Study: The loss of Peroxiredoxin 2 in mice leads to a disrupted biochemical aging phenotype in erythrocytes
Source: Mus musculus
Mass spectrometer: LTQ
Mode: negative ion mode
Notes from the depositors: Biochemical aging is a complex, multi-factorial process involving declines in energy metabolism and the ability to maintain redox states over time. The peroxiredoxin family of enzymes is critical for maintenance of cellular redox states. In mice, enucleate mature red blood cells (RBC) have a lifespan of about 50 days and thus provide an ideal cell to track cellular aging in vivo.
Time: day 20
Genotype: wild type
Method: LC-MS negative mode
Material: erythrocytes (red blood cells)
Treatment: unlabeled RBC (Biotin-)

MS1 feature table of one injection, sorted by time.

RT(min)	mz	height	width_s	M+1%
0.13	351.5	9.5e2	5	-
0.14	286.7	1.1e3	2	-
0.16	252.5	1.4e3	3	-
0.17	295.1	1.1e3	3	-
0.19	267.2	1.0e3	3	-
0.20	257.1	1.1e3	5	-
0.26	300.7	9.1e2	3	-
0.26	246.1	1.4e3	5	-
0.28	218.2	1.3e3	10	-
0.28	250.5	9.7e2	3	-
0.29	216.4	1.4e3	3	-
0.30	259.0	1.3e3	8	-
0.30	222.2	1.7e3	4	-
0.39	351.1	9.2e2	7	-
0.40	224.2	1.1e3	4	-
0.40	278.2	1.2e3	22	-
0.40	267.1	9.9e2	12	-
0.43	226.5	1.3e3	4	-
0.45	222.7	3.1e3	9	-
0.45	246.1	1.2e3	7	-
0.45	301.0	1.0e3	4	-
0.48	120.3	2.9e3	7	-
0.48	311.2	9.7e2	5	-
0.49	223.1	1.9e3	6	-
0.50	251.1	1.0e3	7	-
0.50	299.2	1.5e3	2	-
0.53	330.6	1.2e3	19	37
0.53	552.9	1.8e3	1	-
0.54	823.3	1.2e3	2	37
0.55	796.5	2.4e3	2	-
0.55	362.9	1.5e3	2	-
0.55	805.1	1.4e3	3	-
0.56	604.8	1.7e3	2	18
0.56	369.1	1.5e3	3	-
0.56	474.2	1.1e3	4	-
0.56	206.2	1.0e3	3	-
0.57	432.8	4.2e3	3	-
0.57	540.8	1.6e3	2	13
0.57	309.1	1.4e3	4	-
0.57	483.0	1.2e3	3	-
0.57	370.9	1.2e4	2	-
0.57	173.1	9.9e3	3	-
0.57	353.0	7.0e3	2	-
0.57	376.8	4.0e3	3	-
0.57	422.1	2.5e3	3	-
0.57	556.4	2.1e3	2	-
0.57	334.9	1.5e3	2	-
0.57	287.0	1.3e3	4	-
0.57	537.9	1.0e3	4	-
0.57	331.8	9.5e2	3	-
0.58	377.0	3.2e3	3	-
0.58	538.6	1.2e3	3	-
0.59	338.1	6.9e3	4	-
0.59	522.0	4.5e3	4	15
0.59	524.7	2.8e3	3	-
0.59	578.9	1.7e3	3	-
0.59	518.1	1.4e3	2	-
0.59	187.1	5.4e3	5	-
0.59	542.4	4.5e3	4	-
0.59	445.0	3.5e3	2	-
0.59	373.0	3.2e3	3	-
0.59	436.8	3.1e3	2	-
0.59	468.6	2.8e3	2	-
0.59	622.4	2.1e3	2	-
0.59	286.2	1.9e3	4	-
0.59	342.8	1.6e3	2	-
0.59	429.1	1.3e3	2	-
0.59	337.2	1.1e3	1	-
0.59	314.8	1.1e3	3	-
0.60	616.6	1.1e4	3	14
0.60	176.5	9.9e3	3	-
0.60	478.5	8.8e3	3	-
0.60	714.6	5.3e3	3	-
0.60	464.0	4.4e3	2	-
0.60	576.5	3.8e3	3	-
0.60	558.3	3.2e3	2	-
0.60	533.6	3.0e3	2	-
0.60	470.6	2.4e3	2	-
0.60	210.5	2.0e3	4	-
0.60	242.2	2.0e3	3	-
0.60	446.9	1.9e3	4	-
0.60	716.6	1.6e3	3	-
0.60	375.0	1.4e3	3	-
0.60	910.7	1.3e3	2	-
0.60	726.2	1.2e3	3	-
0.60	273.8	1.2e3	7	-
0.60	610.4	1.1e3	2	-
0.61	366.8	1.1e4	3	-
0.61	551.9	1.1e4	3	-
0.61	386.9	9.5e3	3	-
0.61	424.7	9.4e3	3	-
0.61	484.7	8.7e3	3	-
0.61	684.3	8.2e3	2	17
0.61	451.7	6.5e3	3	-
0.61	392.6	6.0e3	3	-
0.61	359.0	5.0e3	4	-
0.61	528.6	3.7e3	3	46
0.61	526.6	3.7e3	2	-
0.61	431.1	3.1e3	2	-
0.61	550.1	2.2e3	3	-
